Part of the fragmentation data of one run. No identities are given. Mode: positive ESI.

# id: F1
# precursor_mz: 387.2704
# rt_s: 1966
"M/Z","Relative [%]"
"110.0993","14"
"120.9754","14"
"132.8629","19"
"181.0294","17"
"184.0706","33"
"192.1123","23"
"198.9745","18"
"203.0680","17"
"205.0763","21"
"221.0841","17"
"283.1785","25"
"283.8816","18"
"290.8964","17"
"295.2057","21"
"305.7074","13"
"307.7726","15"
"314.1965","8"
"319.1539","17"
"326.0396","9"
"330.8142","17"
"336.8889","9"
"342.1907","18"
"343.1182","12"
"344.7999","9"
"346.1378","15"
"356.0895","30"
"367.2294","13"
"372.1729","19"
"373.2286","15"
"381.4713","22"
"385.2400","37"
"387.2699","100"

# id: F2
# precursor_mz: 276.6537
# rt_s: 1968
"M/Z","Relative [%]"
"104.1083","48"
"131.0745","34"
"140.9566","30"
"157.7991","39"
"158.0340","31"
"162.9409","34"
"164.0062","44"
"177.0996","36"
"180.9458","65"
"182.9906","34"
"184.0735","33"
"184.1275","38"
"195.9431","52"
"198.9301","32"
"204.9228","41"
"213.1445","47"
"218.1141","48"
"226.0076","41"
"230.9246","37"
"234.9426","41"
"240.0973","100"
"240.9513","40"
"246.9483","31"
"261.1328","31"

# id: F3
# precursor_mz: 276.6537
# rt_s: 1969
"M/Z","Relative [%]"
"104.1014","40"
"134.0598","39"
"134.9454","41"
"147.0674","40"
"149.0101","33"
"154.9371","38"
"162.9425","36"
"191.1133","43"
"203.0001","47"
"213.0080","36"
"221.1493","34"
"233.9317","56"
"234.9642","35"
"240.0260","35"
"240.1025","100"
"242.0667","42"
"256.1313","43"
"258.1401","43"
"260.9560","36"
"261.2258","37"
"265.1387","35"
"267.7190","47"
"268.1541","58"
"269.9099","45"

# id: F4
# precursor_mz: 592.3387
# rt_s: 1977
"M/Z","Relative [%]"
"135.0770","19"
"172.1100","19"
"175.0914","17"
"184.0717","23"
"219.1548","18"
"222.1526","20"
"225.1592","20"
"283.0046","24"
"287.9129","17"
"306.6922","22"
"307.1869","23"
"326.1761","19"
"331.1291","18"
"339.2398","21"
"341.2224","18"
"345.2173","19"
"359.6783","19"
"377.0453","18"
"403.0030","19"
"419.1690","17"
"422.0848","21"
"422.6733","21"
"515.3086","25"
"516.3209","20"
"533.2641","53"
"534.2549","35"
"549.3263","18"
"551.8260","23"
"563.3611","28"
"574.3699","19"
"580.3422","17"
"582.4567","20"
"589.3843","19"
"592.3433","100"

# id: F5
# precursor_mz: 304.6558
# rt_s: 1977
"M/Z","Relative [%]"
"72.0285","34"
"104.1100","33"
"112.9890","50"
"118.9219","58"
"125.9978","36"
"131.0061","40"
"133.0212","50"
"134.8853","38"
"137.0462","34"
"162.9445","54"
"164.9828","35"
"166.9785","38"
"180.9588","36"
"184.0732","100"
"184.1165","33"
"208.0055","41"
"209.0104","40"
"210.9814","51"
"223.1230","34"
"235.8332","36"
"236.9797","41"
"239.2339","36"
"241.1116","35"
"260.2048","34"
"262.1360","47"
"264.1359","37"
"276.0797","36"
"281.9953","38"
"285.1630","38"
"295.1982","33"
"299.2269","32"
"299.7328","47"

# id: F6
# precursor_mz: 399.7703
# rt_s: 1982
"M/Z","Relative [%]"
"100.0891","27"
"104.1093","23"
"128.0347","22"
"159.0928","28"
"163.0140","61"
"166.0673","37"
"175.1833","24"
"184.0928","25"
"268.1678","26"
"271.0770","26"
"276.7273","25"
"294.0792","25"
"295.1929","34"
"296.7072","24"
"312.0745","25"
"313.1926","54"
"319.1899","54"
"320.1941","22"
"321.2090","45"
"323.2484","22"
"329.2426","22"
"331.2151","22"
"337.2045","28"
"338.2051","40"
"339.2198","100"
"340.2156","26"
"353.9424","28"
"357.2287","56"
"359.1555","24"
"362.7655","31"
"375.1554","24"
"377.1222","22"
"391.2066","26"
"397.9053","49"

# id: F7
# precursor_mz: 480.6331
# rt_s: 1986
"M/Z","Relative [%]"
"146.1261","42"
"147.1036","40"
"161.1191","33"
"165.1004","34"
"193.1363","41"
"209.1255","36"
"211.2039","34"
"222.1483","41"
"257.1507","38"
"260.0894","34"
"277.8535","47"
"337.2068","35"
"374.2245","47"
"400.7749","35"
"404.2336","45"
"408.7518","44"
"413.8369","32"
"425.3226","33"
"425.9667","37"
"426.8208","41"
"446.2880","100"
"447.7848","34"
"454.7672","66"
"466.9370","43"
"467.2765","34"
"476.0602","35"
"478.9487","36"
"478.9719","46"

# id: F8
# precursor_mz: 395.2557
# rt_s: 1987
"M/Z","Relative [%]"
"135.9521","43"
"145.9843","33"
"163.0272","40"
"184.0720","81"
"194.9117","41"
"216.0428","42"
"233.0628","35"
"244.0197","35"
"245.8839","54"
"258.1497","43"
"263.8969","44"
"264.2621","41"
"280.1020","33"
"286.9590","40"
"299.9189","42"
"307.2254","48"
"312.7182","36"
"319.1934","100"
"323.1774","35"
"331.2123","34"
"336.2107","40"
"337.2043","92"
"338.1932","37"
"349.8772","37"
"350.1971","40"
"352.1347","38"
"367.1841","34"
"370.1544","40"
"392.2344","35"
"393.7363","38"

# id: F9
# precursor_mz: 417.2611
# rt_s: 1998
"M/Z","Relative [%]"
"111.1136","34"
"132.9042","36"
"162.9459","37"
"175.0756","51"
"181.0294","34"
"205.7888","38"
"220.9629","54"
"241.1147","52"
"241.1548","35"
"253.1232","38"
"266.1562","40"
"284.8776","36"
"296.1940","34"
"319.2002","37"
"321.2106","38"
"321.6776","41"
"326.0971","39"
"329.8783","43"
"339.2275","48"
"340.2241","52"
"343.2030","36"
"376.7288","42"
"391.1952","34"
"397.2913","35"
"397.8581","36"
"399.7690","100"
"400.2789","38"
"415.2487","40"
"415.7481","34"
"417.2610","84"

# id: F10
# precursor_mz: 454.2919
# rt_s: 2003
"M/Z","Relative [%]"
"120.0872","38"
"125.0004","62"
"125.1312","37"
"130.0612","40"
"140.1505","38"
"145.0154","42"
"149.0637","39"
"154.9423","41"
"178.1014","46"
"187.0124","46"
"195.9794","51"
"223.1798","40"
"253.1237","48"
"259.1061","41"
"265.0872","38"
"273.0029","46"
"274.8887","38"
"279.0979","40"
"282.2769","46"
"293.1532","38"
"297.6747","48"
"309.8558","39"
"313.2719","100"
"352.8743","45"
"357.2280","48"
"359.2528","45"
"371.2650","43"
"405.2421","37"
"411.7366","39"
"415.2705","38"
"432.2238","40"
"432.2515","81"
"432.7159","46"
"432.7715","38"
"433.2607","38"
"454.2935","44"

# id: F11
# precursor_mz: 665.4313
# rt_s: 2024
"M/Z","Relative [%]"
"99.9780","9"
"103.0728","8"
"104.1015","12"
"133.0853","9"
"145.0840","14"
"145.1294","13"
"165.1108","8"
"191.1203","11"
"194.1188","11"
"199.0971","11"
"215.1301","9"
"216.1365","9"
"227.1568","10"
"259.1873","10"
"271.1974","9"
"275.8350","10"
"276.8603","9"
"296.1808","9"
"305.8679","9"
"338.2288","8"
"350.2123","9"
"367.2377","8"
"372.0854","8"
"377.9151","8"
"384.2383","10"
"395.0477","8"
"402.2614","8"
"515.3272","9"
"518.3219","11"
"519.3136","11"
"571.3533","9"
"577.3530","9"
"578.3664","9"
"598.6935","10"
"608.6992","8"
"665.4227","100"

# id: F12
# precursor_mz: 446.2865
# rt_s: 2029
"M/Z","Relative [%]"
"150.0653","17"
"161.0704","17"
"184.0706","13"
"193.1224","13"
"201.0978","13"
"208.1373","18"
"225.0607","12"
"232.1467","19"
"241.1023","15"
"259.1697","16"
"281.1744","13"
"311.2744","14"
"320.1849","16"
"331.2215","17"
"339.2154","27"
"343.2214","14"
"365.2431","13"
"366.7076","11"
"368.0110","15"
"382.1669","13"
"388.7527","15"
"398.7708","16"
"399.7840","13"
"407.2653","12"
"421.7866","11"
"422.7590","15"
"427.3300","16"
"427.7565","19"
"427.8563","19"
"433.2737","18"
"437.7845","12"
"438.2547","13"
"443.7711","14"
"446.2850","100"

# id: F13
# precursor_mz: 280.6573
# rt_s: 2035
"M/Z","Relative [%]"
"60.9415","33"
"104.0446","30"
"104.1035","45"
"112.0169","33"
"112.9680","45"
"112.9934","33"
"118.9263","34"
"124.1189","32"
"136.9998","35"
"149.0394","42"
"180.9706","36"
"181.0260","68"
"184.0699","58"
"206.0202","34"
"207.0461","31"
"214.9133","38"
"219.1757","100"
"219.2227","31"
"233.0750","46"
"240.0969","64"
"240.1557","33"
"269.1462","36"
"273.1671","40"
"279.0017","41"
"279.1569","59"

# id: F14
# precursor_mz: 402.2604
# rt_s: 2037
"M/Z","Relative [%]"
"124.9994","8"
"161.0629","7"
"163.0104","8"
"177.1445","8"
"181.0188","9"
"184.0716","16"
"229.0879","7"
"248.0149","8"
"254.1525","9"
"282.0956","8"
"290.1644","8"
"308.0659","9"
"311.1904","9"
"313.2017","11"
"315.1455","8"
"315.1985","9"
"319.2083","10"
"320.1954","11"
"321.2069","17"
"323.2273","8"
"327.1825","8"
"331.2252","8"
"338.2043","9"
"339.2201","19"
"340.2245","13"
"357.2311","20"
"361.2299","7"
"371.7705","8"
"372.8678","8"
"399.2516","9"
"399.7729","8"
"400.2531","15"
"402.2587","100"

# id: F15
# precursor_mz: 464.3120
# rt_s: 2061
"M/Z","Relative [%]"
"144.0759","48"
"147.1013","51"
"169.0845","41"
"177.1182","48"
"186.1214","100"
"193.1321","51"
"203.1634","67"
"208.1352","45"
"219.1521","41"
"237.1587","84"
"238.1539","42"
"244.1752","41"
"259.9870","40"
"266.1956","44"
"267.1860","38"
"288.6932","44"
"313.2074","47"
"343.2285","41"
"352.7210","49"
"357.9536","43"
"372.7991","43"
"394.9132","49"
"409.2727","55"
"417.2502","38"
"452.9290","44"
"459.2857","42"
"461.2545","46"

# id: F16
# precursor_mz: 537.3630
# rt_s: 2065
"M/Z","Relative [%]"
"105.1103","48"
"107.8764","43"
"131.1112","86"
"133.0835","45"
"179.1194","76"
"184.0742","100"
"191.1495","50"
"208.1391","93"
"215.1482","69"
"233.0673","45"
"244.1568","47"
"263.7037","44"
"279.1782","48"
"297.8398","43"
"308.7336","47"
"321.2115","51"
"321.8782","53"
"335.8761","55"
"389.2677","45"
"412.8312","58"
"423.2633","56"
"461.3091","43"
"483.2948","47"
"498.3162","44"
"499.9243","44"
"519.9771","80"
"520.6666","44"
"522.3499","44"
"534.3165","47"
"534.5716","45"
"534.6845","81"
"534.8003","47"
"535.6505","47"
"537.3685","66"

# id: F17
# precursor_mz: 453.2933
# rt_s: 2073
"M/Z","Relative [%]"
"103.0744","29"
"104.1075","31"
"161.1111","31"
"182.1449","44"
"191.1245","27"
"192.1347","29"
"199.1319","24"
"203.1537","31"
"249.1701","26"
"259.1829","31"
"261.0943","24"
"280.1555","28"
"282.2729","28"
"285.2305","28"
"287.1007","28"
"293.2178","28"
"299.2583","28"
"351.1245","24"
"362.9330","24"
"384.2694","28"
"400.7752","27"
"413.2670","26"
"413.3075","27"
"415.2866","35"
"420.1716","35"
"432.2527","24"
"451.2744","83"
"451.7703","28"
"453.2937","100"

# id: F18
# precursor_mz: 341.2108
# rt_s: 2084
"M/Z","Relative [%]"
"107.9319","42"
"131.0722","25"
"141.0699","30"
"145.1039","34"
"146.0972","33"
"150.1312","25"
"152.1284","32"
"157.1029","37"
"158.1064","43"
"159.1132","26"
"160.1130","43"
"162.9485","36"
"183.0954","23"
"184.0680","24"
"230.9184","29"
"256.2618","30"
"272.1719","29"
"286.9388","27"
"301.2081","34"
"302.2236","21"
"320.1745","21"
"321.8489","18"
"323.1891","84"
"324.2077","19"
"325.2289","25"
"326.0039","16"
"339.2216","31"
"341.2119","100"

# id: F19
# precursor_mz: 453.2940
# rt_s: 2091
"M/Z","Relative [%]"
"101.0611","3"
"118.9285","4"
"155.0734","3"
"159.1373","4"
"161.1186","3"
"191.1244","3"
"193.1447","4"
"203.1602","4"
"205.8746","3"
"217.1842","3"
"249.1719","4"
"273.1966","4"
"285.2405","3"
"293.1939","4"
"294.6871","4"
"304.1731","5"
"339.2278","3"
"350.9791","4"
"363.8236","3"
"409.7737","3"
"429.4171","3"
"445.8558","4"
"450.7944","7"
"450.8245","4"
"451.0858","4"
"451.2795","8"
"453.2924","100"

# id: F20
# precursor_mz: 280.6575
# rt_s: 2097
"M/Z","Relative [%]"
"112.9912","51"
"113.0102","59"
"125.0177","43"
"136.9300","61"
"137.0719","72"
"156.8987","75"
"156.9410","43"
"162.9448","62"
"177.1102","69"
"180.9582","72"
"184.0756","62"
"192.9043","72"
"209.1428","64"
"219.1667","49"
"228.9797","62"
"238.0893","71"
"239.1705","69"
"240.1094","57"
"240.1433","64"
"242.1256","100"
"247.2296","67"
"255.0538","64"
"272.1393","74"

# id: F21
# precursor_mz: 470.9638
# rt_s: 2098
"M/Z","Relative [%]"
"134.0898","25"
"172.1101","40"
"173.1525","29"
"184.0654","27"
"188.1124","27"
"235.0858","27"
"238.1506","29"
"291.2121","28"
"295.1992","25"
"299.2545","35"
"327.2747","29"
"327.8051","39"
"337.2028","31"
"355.1974","32"
"385.2365","26"
"391.2742","27"
"399.7629","41"
"409.2665","27"
"421.2235","27"
"441.9176","29"
"465.3142","27"
"468.9630","35"
"469.3051","30"
"469.3546","37"
"470.9651","100"

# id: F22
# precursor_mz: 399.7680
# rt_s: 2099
"M/Z","Relative [%]"
"112.0273","26"
"146.9862","21"
"147.1084","22"
"163.0149","19"
"173.1394","24"
"184.0766","35"
"185.0784","25"
"203.0342","23"
"203.1985","22"
"225.1176","19"
"240.0446","18"
"264.3106","21"
"266.2505","18"
"271.1494","21"
"278.9584","21"
"283.1888","17"
"296.3242","22"
"313.1958","25"
"320.0572","18"
"320.1924","26"
"321.2029","100"
"322.2091","21"
"322.2558","19"
"325.2091","19"
"331.2208","46"
"337.2028","37"
"338.1971","17"
"339.2223","44"
"340.1562","20"
"340.2256","52"
"357.2254","32"
"374.2130","23"
"375.2639","24"
"396.7565","43"
"399.7658","42"

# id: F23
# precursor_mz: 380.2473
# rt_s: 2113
"M/Z","Relative [%]"
"171.0581","18"
"179.1406","22"
"185.0814","20"
"205.2164","29"
"262.2461","13"
"264.2625","15"
"264.3013","19"
"265.2720","13"
"269.1041","13"
"272.9209","11"
"275.1065","19"
"290.7615","23"
"331.2384","22"
"335.1911","23"
"336.1967","20"
"341.0449","16"
"353.1958","19"
"359.3398","15"
"360.0261","19"
"361.1929","18"
"367.1999","15"
"372.3235","9"
"372.7879","7"
"377.7608","24"
"378.2827","15"
"380.2429","100"

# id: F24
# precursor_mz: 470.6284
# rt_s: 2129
"M/Z","Relative [%]"
"137.1348","62"
"159.1433","82"
"180.1211","58"
"217.1842","68"
"233.0719","62"
"244.1751","71"
"262.0622","64"
"270.1387","85"
"277.1547","67"
"287.2017","86"
"299.2625","65"
"328.3094","76"
"337.1996","71"
"338.1971","59"
"339.2281","68"
"354.0367","70"
"360.9581","65"
"401.2369","71"
"401.2967","71"
"402.2652","62"
"407.8639","67"
"438.2802","58"
"450.2625","65"
"450.2963","58"
"450.7563","76"
"468.2932","100"
"468.9595","71"

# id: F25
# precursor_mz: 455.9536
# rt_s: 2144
"M/Z","Relative [%]"
"238.1626","9"
"239.1733","8"
"257.1807","12"
"267.1237","9"
"271.1777","8"
"282.1120","7"
"297.1734","8"
"327.2793","8"
"330.1562","8"
"337.2100","10"
"365.2011","9"
"371.2221","9"
"392.8013","8"
"407.2852","10"
"410.7638","9"
"439.3000","9"
"441.3063","8"
"448.7989","8"
"453.2950","100"
"453.7933","65"
"453.9402","10"
"453.9825","12"
"454.2951","43"

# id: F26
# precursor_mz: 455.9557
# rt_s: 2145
"M/Z","Relative [%]"
"102.1327","8"
"121.1003","9"
"184.0714","8"
"186.1133","10"
"222.1440","7"
"271.1953","15"
"293.7388","8"
"347.8642","10"
"375.2446","7"
"408.9730","9"
"411.7563","7"
"452.7905","10"
"453.2928","100"
"453.7003","11"
"453.7940","61"
"454.0001","8"
"454.0636","9"
"454.3017","34"
"455.9530","36"

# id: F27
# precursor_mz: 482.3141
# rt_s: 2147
"M/Z","Relative [%]"
"103.0757","22"
"133.0924","17"
"145.1202","18"
"159.1393","35"
"177.1472","16"
"184.0762","21"
"191.1301","25"
"197.1529","22"
"204.1521","20"
"219.1599","17"
"249.1844","22"
"271.1888","16"
"275.1093","19"
"278.8555","24"
"307.2150","16"
"308.2196","18"
"313.3022","15"
"314.2733","16"
"322.8486","23"
"337.2214","17"
"353.2588","22"
"400.3014","22"
"442.3232","19"
"461.2697","16"
"478.0363","25"
"479.5417","22"
"480.2474","22"
"482.3109","100"

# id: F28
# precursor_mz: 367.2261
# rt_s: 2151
"M/Z","Relative [%]"
"46.9244","10"
"56.9003","7"
"60.9927","10"
"94.0674","8"
"108.0766","8"
"117.0687","8"
"119.0846","8"
"122.0957","9"
"124.1100","9"
"131.0882","10"
"133.1061","8"
"134.0967","9"
"146.0956","8"
"157.0905","11"
"160.1005","8"
"174.1241","9"
"175.1284","8"
"176.1403","9"
"183.1089","8"
"184.0720","17"
"188.1779","18"
"198.1229","8"
"202.8756","7"
"216.1832","9"
"228.9105","12"
"230.0431","12"
"245.1517","9"
"265.2716","8"
"269.2080","14"
"288.1857","8"
"300.8736","8"
"327.2330","11"
"340.6772","9"
"349.2105","25"
"350.2394","10"
"367.2245","100"

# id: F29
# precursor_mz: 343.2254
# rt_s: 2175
"M/Z","Relative [%]"
"184.0760","20"
"185.1351","18"
"248.2341","3"
"284.0995","13"
"287.0869","17"
"303.2371","6"
"325.2159","57"
"325.9212","6"
"326.2140","30"
"326.2443","15"
"340.2771","6"
"341.1837","19"
"341.2314","19"
"343.2246","100"

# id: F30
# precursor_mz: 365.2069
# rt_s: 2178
"M/Z","Relative [%]"
"112.1221","11"
"142.0589","7"
"158.9638","15"
"184.0639","13"
"184.0978","9"
"210.0670","5"
"227.1450","9"
"231.9955","14"
"253.0729","4"
"262.2589","7"
"263.2449","10"
"300.8978","16"
"300.9737","9"
"309.1769","15"
"322.4023","6"
"347.1957","7"
"349.0855","12"
"358.8080","10"
"363.1412","15"
"363.2511","8"
"365.2058","100"

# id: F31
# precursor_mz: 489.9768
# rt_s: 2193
"M/Z","Relative [%]"
"159.1432","15"
"189.1419","23"
"193.1335","23"
"211.8256","17"
"217.1782","16"
"229.1522","14"
"263.1544","17"
"263.1931","14"
"266.9095","15"
"280.2118","16"
"280.6980","21"
"285.1362","15"
"302.1924","15"
"307.2497","21"
"315.1844","18"
"324.2291","14"
"361.1997","21"
"371.2492","14"
"421.4397","16"
"447.2505","18"
"449.2502","14"
"461.3080","15"
"481.2849","21"
"486.7839","15"
"487.9648","20"
"488.3250","16"
"489.9749","100"

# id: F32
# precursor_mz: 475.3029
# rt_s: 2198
"M/Z","Relative [%]"
"133.0877","27"
"135.0076","24"
"135.0150","23"
"135.0197","27"
"172.1204","33"
"179.1003","20"
"189.1063","31"
"199.0980","26"
"200.1375","26"
"205.1447","20"
"217.0668","18"
"237.1451","21"
"266.1823","18"
"267.1694","30"
"275.1685","24"
"281.1078","21"
"318.2063","19"
"367.2334","20"
"391.3094","22"
"421.2356","21"
"432.2935","18"
"443.2811","19"
"444.2864","20"
"457.4041","30"
"470.1519","18"
"472.8289","26"
"473.1619","21"
"473.3306","19"
"475.3083","100"

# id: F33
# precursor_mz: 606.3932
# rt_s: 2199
"M/Z","Relative [%]"
"147.1033","15"
"161.1172","15"
"172.1112","14"
"179.1134","13"
"191.1267","27"
"219.7437","16"
"229.1749","13"
"235.1464","12"
"246.1361","12"
"247.1854","12"
"277.8431","14"
"283.1870","13"
"321.2245","13"
"399.4139","16"
"418.2676","15"
"426.2903","12"
"481.2929","15"
"503.3070","15"
"508.0602","15"
"577.3690","16"
"577.7625","13"
"583.6974","12"
"587.3693","15"
"587.6978","24"
"592.3499","13"
"598.2007","13"
"602.7008","28"
"603.3796","20"
"604.0558","15"
"604.5740","13"
"606.3970","100"

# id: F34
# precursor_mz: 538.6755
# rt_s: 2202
"M/Z","Relative [%]"
"104.1056","9"
"105.1163","11"
"133.0864","10"
"177.1129","10"
"184.0760","24"
"187.1429","10"
"205.1511","8"
"267.1664","8"
"285.1767","8"
"297.6746","10"
"307.1942","8"
"336.2108","8"
"359.1924","9"
"399.7805","9"
"407.2538","10"
"452.0111","8"
"462.2783","10"
"467.0876","10"
"482.3677","8"
"504.8258","14"
"504.9600","9"
"507.7969","8"
"508.9895","8"
"509.9814","10"
"514.6757","11"
"520.5076","11"
"535.8659","8"
"536.3665","20"
"537.1417","9"
"538.6750","100"

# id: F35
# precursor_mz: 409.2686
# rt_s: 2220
"M/Z","Relative [%]"
"124.9978","37"
"168.9939","42"
"184.0778","100"
"205.1932","31"
"210.2283","41"
"219.2050","16"
"262.2533","44"
"264.2707","74"
"265.2726","35"
"271.9785","38"
"321.2571","31"
"337.2250","38"
"339.1924","39"
"341.2059","21"
"349.2823","31"
"351.3702","40"
"369.1528","42"
"371.1489","28"
"389.3022","24"
"390.3347","47"
"392.3487","24"
"396.3724","23"
"397.8267","49"
"398.3424","30"
"398.8347","37"
"399.3431","40"
"401.1253","28"
"407.1533","21"
"407.2229","31"
"409.2630","33"

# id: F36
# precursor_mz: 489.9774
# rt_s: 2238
"M/Z","Relative [%]"
"145.1232","27"
"148.1063","25"
"175.1286","25"
"178.1094","31"
"219.1581","24"
"236.1636","37"
"291.1616","29"
"332.1581","20"
"341.3239","25"
"352.9192","46"
"419.2471","21"
"459.3078","27"
"459.3419","25"
"460.3226","33"
"487.3116","25"
"487.3727","45"
"487.4011","21"
"488.4004","24"
"489.9807","100"

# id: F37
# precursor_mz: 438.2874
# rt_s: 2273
"M/Z","Relative [%]"
"210.0821","11"
"399.3684","6"
"432.3284","2"
"435.9079","13"
"436.0242","8"
"436.5309","8"
"438.2888","100"

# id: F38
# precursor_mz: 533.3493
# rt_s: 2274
"M/Z","Relative [%]"
"125.0002","10"
"184.0710","23"
"185.0708","9"
"266.1929","8"
"274.1874","13"
"277.3342","9"
"306.2408","11"
"341.3061","8"
"357.7212","10"
"414.6920","9"
"422.4581","9"
"475.7449","8"
"487.2718","23"
"487.3495","10"
"488.2861","10"
"507.4084","12"
"510.3195","12"
"512.3409","12"
"524.3731","35"
"524.4533","11"
"525.3463","14"
"525.3908","11"
"526.3921","13"
"530.4402","10"
"531.2283","9"
"531.3414","24"
"531.4116","13"
"533.3491","100"

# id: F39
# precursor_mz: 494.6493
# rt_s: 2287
"M/Z","Relative [%]"
"124.9956","9"
"141.0087","9"
"177.0389","7"
"184.0759","10"
"196.1325","11"
"203.1761","12"
"213.0954","8"
"214.1154","9"
"235.1440","9"
"273.1211","9"
"273.1441","10"
"361.1624","8"
"367.2072","10"
"382.8209","8"
"417.6931","8"
"430.8855","10"
"459.3077","11"
"461.7912","10"
"494.6527","100"

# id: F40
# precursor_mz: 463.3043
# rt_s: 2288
"M/Z","Relative [%]"
"101.9179","9"
"111.0551","6"
"121.0632","7"
"127.0313","6"
"127.0470","8"
"144.0353","8"
"157.1181","6"
"170.0841","7"
"171.0710","6"
"188.0608","7"
"201.0700","8"
"211.1088","7"
"215.1292","8"
"217.1638","8"
"269.2311","10"
"276.1263","9"
"280.7083","6"
"286.1616","9"
"335.1836","7"
"337.1669","8"
"339.1964","9"
"352.9565","10"
"354.7631","8"
"369.2104","8"
"377.1954","15"
"391.2112","9"
"392.1954","10"
"437.0616","7"
"437.3277","7"
"460.2985","18"
"460.6638","8"
"460.8045","13"
"460.9669","7"
"461.2887","18"
"461.7998","10"
"463.3012","100"

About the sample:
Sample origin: Mus musculus
MS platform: maXis
Study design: Mass spectrometry of mouse samples from a maternal immune stimulation model of autism. Samples cover feces, intestine, cecum, brain and serum, plus plant feed and control runs.
Sample: material: serum
Dataset: Autism MIA mouse model 20140808
Accession: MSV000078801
